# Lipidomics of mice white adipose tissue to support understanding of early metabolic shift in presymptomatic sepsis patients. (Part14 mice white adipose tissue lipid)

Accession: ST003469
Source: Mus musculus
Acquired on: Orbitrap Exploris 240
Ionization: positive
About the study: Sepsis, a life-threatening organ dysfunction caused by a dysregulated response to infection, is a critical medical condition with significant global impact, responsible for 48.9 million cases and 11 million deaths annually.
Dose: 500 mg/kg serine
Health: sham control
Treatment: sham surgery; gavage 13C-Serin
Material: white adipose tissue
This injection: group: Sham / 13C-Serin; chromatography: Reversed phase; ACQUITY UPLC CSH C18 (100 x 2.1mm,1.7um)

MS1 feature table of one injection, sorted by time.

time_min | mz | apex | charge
5.88 | 508.473 | 2.0e6 | 1
5.88 | 485.397 | 1.8e6 | 1
5.88 | 954.244 | 1.1e6 | 1
5.88 | 501.371 | 9.2e5 | -
5.89 | 536.504 | 1.9e6 | 1
5.89 | 522.488 | 1.6e6 | 1
5.90 | 437.399 | 1.6e6 | 1
5.90 | 570.474 | 1.5e6 | 1
5.90 | 626.536 | 1.3e6 | 1
5.90 | 225.221 | 1.2e6 | 1
5.90 | 653.476 | 1.2e6 | 1
5.91 | 405.373 | 4.2e6 | 1
5.91 | 689.560 | 3.4e6 | 1
5.91 | 654.247 | 1.6e6 | 1
5.91 | 648.520 | 1.6e6 | 1
5.91 | 482.422 | 1.6e6 | 1
5.91 | 510.452 | 1.4e6 | 1
5.91 | 487.376 | 1.3e6 | 1
5.91 | 482.457 | 1.2e6 | -
5.91 | 538.483 | 1.2e6 | 1
5.91 | 510.488 | 1.0e6 | 1
5.91 | 459.381 | 8.4e5 | 1
5.91 | 772.549 | 7.9e5 | 1
5.91 | 433.404 | 7.6e5 | 1
5.92 | 371.101 | 2.6e6 | 1
5.92 | 672.517 | 2.5e6 | 1
5.92 | 677.475 | 1.2e6 | 1
5.92 | 445.120 | 1.0e6 | -
5.93 | 454.426 | 1.6e6 | -
5.94 | 596.489 | 4.3e6 | 1
5.94 | 652.551 | 2.5e6 | 1
5.94 | 601.444 | 1.6e6 | 1
5.94 | 638.536 | 1.3e6 | 1
5.94 | 325.237 | 1.0e6 | 1
5.95 | 580.457 | 1.6e6 | 1
5.95 | 702.540 | 8.3e5 | 1
5.95 | 540.499 | 8.1e5 | -
5.96 | 535.412 | 3.1e6 | 1
5.96 | 624.520 | 2.2e6 | -
5.97 | 570.546 | 4.1e6 | 1
5.97 | 514.483 | 3.6e6 | 1
5.97 | 556.530 | 2.7e6 | 1
5.97 | 497.457 | 2.4e6 | 1
5.97 | 461.436 | 1.7e6 | 1
5.98 | 869.555 | 1.5e6 | 1
5.98 | 886.582 | 9.9e5 | 1
5.98 | 451.415 | 8.9e5 | 1
5.98 | 459.420 | 8.2e5 | 1
6.00 | 734.571 | 1.3e6 | 1
6.01 | 726.567 | 6.0e6 | 1
6.01 | 675.460 | 4.7e6 | 1
6.01 | 698.536 | 3.2e6 | 1
6.01 | 691.434 | 2.3e6 | 1
6.02 | 764.583 | 3.1e6 | 1
6.02 | 752.558 | 1.5e6 | 1
6.02 | 804.226 | 7.7e5 | 1
6.02 | 818.241 | 7.7e5 | 1
6.03 | 593.158 | 3.8e6 | 1
6.03 | 790.212 | 1.7e6 | 1
6.03 | 498.416 | 1.3e6 | -
6.04 | 718.538 | 3.0e6 | 1
6.04 | 692.523 | 2.5e6 | 1
6.04 | 463.415 | 1.7e6 | 1
6.04 | 778.536 | 1.2e6 | 1
6.04 | 243.159 | 1.1e6 | -
6.06 | 650.536 | 1.7e6 | 1
6.08 | 674.536 | 4.2e6 | 1
6.08 | 622.505 | 3.3e6 | 1
6.08 | 678.567 | 1.9e6 | 1
6.08 | 503.371 | 1.1e6 | 1
6.08 | 519.345 | 8.2e5 | 1
6.08 | 627.460 | 8.1e5 | 1
6.09 | 702.569 | 4.9e6 | 1
6.10 | 764.557 | 5.8e6 | 1
6.10 | 651.460 | 3.3e6 | 1
6.10 | 667.434 | 1.4e6 | 1
6.10 | 598.504 | 1.3e6 | -
6.10 | 403.285 | 7.6e5 | -
6.11 | 670.480 | 3.6e6 | 1
6.11 | 508.473 | 1.3e6 | 1
6.11 | 789.524 | 1.2e6 | -
6.11 | 856.585 | 1.2e6 | 1
6.11 | 485.397 | 9.7e5 | -
6.11 | 790.565 | 8.9e5 | -
6.11 | 225.221 | 8.3e5 | -
6.13 | 685.187 | 3.8e6 | -
6.13 | 686.186 | 2.9e6 | -
6.13 | 480.441 | 2.4e6 | 1
6.13 | 595.136 | 2.4e6 | 1
6.13 | 687.184 | 2.1e6 | 1
6.13 | 477.430 | 1.7e6 | -
6.13 | 828.552 | 1.4e6 | 1
6.13 | 903.578 | 8.6e5 | -
6.14 | 802.536 | 1.9e6 | 1
6.15 | 790.598 | 9.2e5 | -
6.16 | 788.521 | 2.6e6 | -
6.16 | 752.520 | 2.5e6 | -
6.16 | 818.570 | 1.8e6 | 1
6.16 | 809.580 | 1.8e6 | -
6.18 | 832.584 | 5.0e6 | 1
6.18 | 285.010 | 1.8e6 | -
6.18 | 835.230 | 1.5e6 | 1
6.18 | 680.583 | 1.4e6 | -
6.18 | 213.065 | 1.0e6 | -
6.18 | 631.493 | 8.8e5 | -
6.18 | 372.102 | 8.3e5 | -
6.19 | 851.166 | 5.4e6 | 1
6.19 | 891.277 | 2.0e6 | -
6.19 | 851.113 | 2.0e6 | -
6.19 | 281.051 | 1.4e6 | -
6.19 | 753.524 | 1.3e6 | -
6.19 | 223.063 | 1.2e6 | -
6.19 | 768.492 | 7.9e5 | -
6.19 | 859.248 | 7.7e5 | -
6.19 | 227.022 | 7.6e5 | -
6.20 | 851.360 | 6.5e6 | 1
6.20 | 871.180 | 6.3e6 | 1
6.20 | 851.335 | 4.6e6 | -
6.20 | 359.029 | 3.3e6 | 1
6.20 | 857.201 | 2.2e6 | 1
6.20 | 445.120 | 2.2e6 | 1
6.20 | 877.262 | 2.1e6 | -
6.20 | 212.566 | 1.7e6 | -
6.20 | 914.197 | 1.5e6 | -
6.20 | 658.480 | 1.4e6 | -
6.20 | 601.444 | 1.4e6 | -
6.20 | 653.555 | 1.3e6 | -
6.20 | 864.266 | 1.2e6 | -
6.20 | 212.810 | 9.3e5 | -
6.20 | 227.451 | 8.2e5 | -
6.20 | 212.559 | 7.9e5 | -
6.21 | 355.070 | 6.2e6 | 1
6.21 | 299.062 | 4.2e6 | 1
6.21 | 738.507 | 2.9e6 | 1
6.21 | 371.101 | 2.8e6 | -
6.21 | 268.978 | 2.3e6 | -
6.21 | 225.043 | 1.7e6 | -
6.21 | 429.089 | 1.5e6 | -
6.21 | 308.026 | 1.4e6 | -
6.21 | 865.268 | 1.2e6 | 1
6.21 | 297.082 | 1.2e6 | -
6.21 | 212.816 | 1.2e6 | -
6.21 | 764.519 | 9.3e5 | -
6.21 | 876.178 | 9.2e5 | -
6.22 | 203.086 | 2.7e6 | -
6.22 | 597.492 | 2.1e6 | -
6.22 | 620.464 | 8.3e5 | -
6.23 | 652.551 | 2.3e6 | -
6.23 | 911.312 | 2.2e6 | -
6.23 | 411.383 | 2.1e6 | -
6.23 | 878.575 | 1.4e6 | -
6.23 | 602.448 | 7.9e5 | -
6.24 | 774.564 | 3.3e6 | 1
6.24 | 734.569 | 8.4e5 | -
6.24 | 415.037 | 7.9e5 | -
6.25 | 570.468 | 2.7e6 | 1
6.25 | 760.525 | 2.2e6 | 1
6.27 | 624.520 | 5.6e6 | 1
6.27 | 564.251 | 1.7e6 | 1
6.28 | 596.489 | 5.3e6 | -
6.29 | 573.413 | 4.7e6 | 1
6.29 | 589.387 | 3.3e6 | 1
6.29 | 610.505 | 1.8e6 | -
6.29 | 629.217 | 1.5e6 | -
6.29 | 672.520 | 1.2e6 | 1
6.29 | 1439.980 | 9.9e5 | 1
6.30 | 634.505 | 9.6e5 | -
6.31 | 742.478 | 2.0e6 | 1
6.31 | 582.473 | 1.9e6 | 1
6.31 | 519.139 | 9.0e5 | -
6.32 | 708.496 | 2.6e6 | 1
6.32 | 449.399 | 1.2e6 | -
6.32 | 598.502 | 9.7e5 | -
6.34 | 648.520 | 3.8e6 | 1
6.34 | 723.143 | 2.2e6 | 1
6.34 | 653.476 | 1.2e6 | 1
6.34 | 563.074 | 1.0e6 | 1
6.35 | 395.388 | 3.6e6 | 1
6.35 | 744.261 | 2.2e6 | 1
6.35 | 413.400 | 1.2e6 | 1
6.35 | 580.458 | 9.9e5 | 1
6.35 | 579.106 | 9.7e5 | -
6.35 | 707.169 | 7.8e5 | 1
6.36 | 730.245 | 4.8e6 | 1
6.36 | 435.382 | 9.6e5 | 1
6.37 | 778.535 | 1.9e6 | 1
6.38 | 836.199 | 6.1e6 | 1
6.40 | 890.575 | 3.8e6 | 1
6.40 | 912.197 | 2.2e6 | 1
6.40 | 776.559 | 1.4e6 | 1
6.40 | 819.172 | 1.4e6 | -
6.40 | 820.173 | 1.2e6 | 1
6.40 | 873.549 | 1.0e6 | 1
6.40 | 804.552 | 9.5e5 | 1
6.41 | 698.500 | 6.9e6 | 1
6.41 | 411.383 | 4.8e6 | 1
6.41 | 433.365 | 9.8e5 | 1
6.41 | 643.433 | 8.1e5 | 1
6.41 | 425.399 | 7.5e5 | -
6.42 | 754.562 | 5.1e6 | 1
6.42 | 790.574 | 3.0e6 | 1
6.42 | 627.460 | 1.5e6 | 1
6.42 | 563.465 | 1.1e6 | 1
6.42 | 450.431 | 9.4e5 | 1
6.43 | 678.567 | 3.6e6 | 1
6.43 | 650.536 | 2.7e6 | 1
6.43 | 788.522 | 2.2e6 | 1
6.43 | 845.554 | 1.4e6 | 1
6.43 | 549.429 | 1.1e6 | 1
6.43 | 601.444 | 7.6e5 | 1
6.44 | 544.473 | 5.1e6 | 1
6.44 | 255.195 | 3.5e6 | 1
6.44 | 600.535 | 3.3e6 | 1
6.44 | 237.185 | 2.6e6 | 1
6.44 | 572.505 | 2.4e6 | 1
6.44 | 599.572 | 1.2e6 | 1
6.44 | 664.553 | 8.3e5 | 1
6.45 | 521.360 | 1.0e6 | 1
6.45 | 586.519 | 9.7e5 | 1
6.46 | 548.465 | 5.2e6 | 1
6.46 | 651.460 | 4.0e6 | 1
6.46 | 667.434 | 1.4e6 | 1
6.46 | 403.284 | 1.0e6 | 1
6.47 | 674.536 | 4.7e6 | 1
6.47 | 381.336 | 4.3e6 | 1
6.47 | 500.432 | 3.3e6 | 1
6.47 | 652.551 | 1.9e6 | 1
6.47 | 528.462 | 1.8e6 | 1
6.47 | 714.507 | 1.5e6 | 1
6.47 | 809.587 | 1.4e6 | -
6.47 | 688.556 | 8.6e5 | 1
6.48 | 566.515 | 1.1e6 | 1
6.48 | 243.159 | 1.1e6 | -
6.49 | 493.425 | 2.4e6 | 1
6.49 | 483.405 | 1.9e6 | -
6.49 | 510.452 | 1.7e6 | 1
6.49 | 515.407 | 1.1e6 | 1
6.49 | 538.483 | 1.0e6 | 1
6.49 | 629.217 | 9.8e5 | 1
6.49 | 542.478 | 8.8e5 | 1
6.50 | 626.216 | 6.3e6 | 1
6.50 | 670.481 | 2.9e6 | 1
6.50 | 680.582 | 1.4e6 | 1
6.50 | 704.578 | 1.3e6 | -
6.50 | 658.480 | 1.3e6 | -
6.50 | 856.585 | 1.1e6 | 1
6.50 | 522.150 | 7.5e5 | 1
6.52 | 505.386 | 2.5e6 | 1
6.52 | 760.200 | 1.3e6 | 1
6.54 | 437.399 | 2.5e6 | 1
6.55 | 271.190 | 1.7e6 | 1
6.56 | 536.504 | 5.3e6 | 1
6.56 | 239.237 | 1.3e6 | 1
6.57 | 515.386 | 3.7e6 | 1
6.57 | 520.472 | 1.8e6 | 1
6.57 | 221.190 | 1.6e6 | 1
6.58 | 728.230 | 2.6e6 | 1
6.58 | 716.230 | 1.1e6 | 1
6.59 | 744.261 | 6.9e6 | 1
6.59 | 707.169 | 6.4e6 | 1
6.59 | 723.143 | 6.0e6 | 1
6.59 | 579.106 | 2.3e6 | 1
6.59 | 257.247 | 1.8e6 | 1
6.60 | 651.145 | 2.9e6 | 1
6.60 | 764.522 | 2.8e6 | -
6.60 | 563.074 | 2.7e6 | 1
6.60 | 726.141 | 1.9e6 | 1
6.60 | 758.277 | 1.8e6 | 1
6.60 | 745.588 | 1.6e6 | 1
6.60 | 556.494 | 1.2e6 | -
6.60 | 655.195 | 1.1e6 | 1
6.60 | 561.449 | 9.7e5 | 1
6.60 | 475.004 | 8.7e5 | 1
6.60 | 738.506 | 8.1e5 | -
6.61 | 313.274 | 1.5e6 | 1
6.61 | 238.099 | 7.8e5 | -
6.63 | 461.435 | 1.5e6 | 1
6.63 | 341.268 | 7.8e5 | -
6.64 | 684.523 | 3.1e6 | 1
6.64 | 765.525 | 1.2e6 | -
6.64 | 840.509 | 7.6e5 | -
6.64 | 916.591 | 7.5e5 | 1
6.66 | 742.568 | 1.9e6 | 1
6.66 | 760.592 | 1.7e6 | 1
6.67 | 672.520 | 3.1e6 | 1
6.67 | 369.352 | 2.7e6 | 1
6.67 | 570.547 | 2.6e6 | 1
6.67 | 688.492 | 1.8e6 | 1
6.67 | 698.536 | 1.5e6 | 1
6.67 | 882.600 | 1.4e6 | 1
6.68 | 794.569 | 6.0e6 | 1
6.68 | 637.525 | 1.5e6 | -
6.68 | 794.511 | 1.3e6 | 1
6.68 | 700.550 | 1.2e6 | 1
6.68 | 425.399 | 1.2e6 | 1
6.68 | 566.477 | 1.2e6 | 1
6.68 | 757.485 | 1.1e6 | -
6.68 | 757.629 | 8.6e5 | -
6.68 | 692.583 | 8.3e5 | -
6.69 | 1402.027 | 1.5e6 | 1
6.69 | 590.476 | 7.9e5 | -
6.70 | 550.484 | 1.0e6 | 1
6.70 | 1446.090 | 8.6e5 | 1
6.71 | 706.538 | 5.8e6 | 1
6.71 | 779.537 | 4.3e6 | 1
6.71 | 684.493 | 1.4e6 | 1
6.71 | 692.502 | 8.7e5 | -
6.71 | 788.559 | 7.8e5 | 1
6.72 | 700.490 | 1.7e6 | 1
6.72 | 712.524 | 1.6e6 | 1
6.72 | 726.542 | 1.4e6 | -
6.72 | 552.499 | 1.3e6 | 1
6.72 | 668.462 | 1.1e6 | 1
6.72 | 524.468 | 1.0e6 | 1
6.72 | 736.587 | 9.3e5 | 1
6.72 | 397.754 | 9.2e5 | -
6.72 | 616.493 | 7.6e5 | -
6.73 | 534.488 | 1.7e6 | 1
6.73 | 574.480 | 1.2e6 | 1
6.73 | 1341.971 | 1.1e6 | 1
6.74 | 584.465 | 1.6e6 | 1
6.74 | 1452.044 | 1.2e6 | 1
6.75 | 468.441 | 1.1e6 | -
6.76 | 718.478 | 2.8e6 | 1
6.76 | 454.425 | 2.6e6 | 1
6.76 | 804.552 | 2.5e6 | 1
6.76 | 437.399 | 2.3e6 | 1
6.76 | 1000.268 | 1.1e6 | 1
6.78 | 1391.985 | 4.5e6 | 1
6.78 | 904.591 | 3.8e6 | 1
6.78 | 433.404 | 3.1e6 | 1
6.78 | 584.492 | 2.5e6 | 1
6.78 | 499.412 | 1.8e6 | 1
6.78 | 640.550 | 1.3e6 | 1
6.78 | 679.545 | 9.6e5 | -
6.78 | 618.473 | 8.2e5 | -
6.78 | 627.536 | 8.0e5 | -
6.79 | 912.196 | 4.1e6 | 1
6.79 | 750.565 | 3.0e6 | 1
6.79 | 599.429 | 1.8e6 | -
6.79 | 861.548 | 1.5e6 | 1
6.79 | 239.237 | 1.5e6 | -
6.79 | 1478.059 | 1.2e6 | 1
6.79 | 734.445 | 1.0e6 | 1
6.79 | 887.563 | 9.7e5 | 1
6.79 | 524.504 | 8.9e5 | -
6.80 | 878.575 | 5.3e6 | 1
6.80 | 1399.064 | 1.7e6 | 1
6.81 | 836.199 | 3.4e6 | 1
6.81 | 601.519 | 1.1e6 | 1
6.81 | 587.464 | 8.0e5 | -
6.82 | 715.511 | 1.2e6 | -
6.82 | 586.504 | 8.9e5 | 1
6.83 | 678.542 | 2.0e6 | -
6.83 | 582.509 | 2.0e6 | 1
6.83 | 339.289 | 1.3e6 | -
6.83 | 439.415 | 1.2e6 | -
6.83 | 640.231 | 1.0e6 | 1
6.83 | 421.404 | 7.7e5 | 1
6.83 | 367.284 | 7.4e5 | -
6.84 | 725.557 | 3.7e6 | 1
6.84 | 652.550 | 1.7e6 | 1
6.84 | 702.542 | 9.9e5 | -
6.85 | 928.591 | 6.0e6 | 1
6.85 | 638.536 | 6.0e6 | 1
6.85 | 698.536 | 2.7e6 | 1
6.85 | 622.504 | 2.5e6 | 1
6.85 | 694.598 | 1.7e6 | 1
6.85 | 792.591 | 1.6e6 | 1
6.85 | 615.402 | 1.3e6 | 1
6.85 | 203.086 | 1.3e6 | -
6.85 | 422.762 | 9.7e5 | -
6.85 | 632.525 | 9.6e5 | -
6.85 | 456.441 | 7.9e5 | -
6.86 | 911.564 | 1.1e6 | 1
6.86 | 896.539 | 7.6e5 | 1
6.87 | 844.525 | 5.5e6 | 1
6.87 | 676.527 | 4.3e6 | 1
6.87 | 740.522 | 1.8e6 | 1
6.87 | 753.563 | 1.4e6 | -
6.87 | 736.525 | 1.3e6 | 1
6.87 | 718.569 | 1.2e6 | 1
6.87 | 201.645 | 9.8e5 | -
6.87 | 910.218 | 8.8e5 | -
6.88 | 684.522 | 1.8e6 | 1
6.90 | 825.543 | 7.5e5 | 2
6.91 | 770.569 | 4.8e6 | 1
6.91 | 752.559 | 2.9e6 | -
6.91 | 721.586 | 1.6e6 | 1
6.91 | 890.523 | 1.3e6 | -
6.91 | 786.532 | 7.8e5 | -
6.91 | 858.601 | 7.5e5 | -
6.92 | 650.535 | 3.3e6 | 1
6.92 | 728.520 | 1.7e6 | -
6.92 | 772.528 | 1.0e6 | 1
6.92 | 968.259 | 7.7e5 | 1
6.93 | 735.515 | 1.2e6 | -
6.93 | 965.543 | 8.4e5 | -
6.94 | 693.586 | 7.5e5 | -
6.95 | 636.520 | 3.9e6 | 1
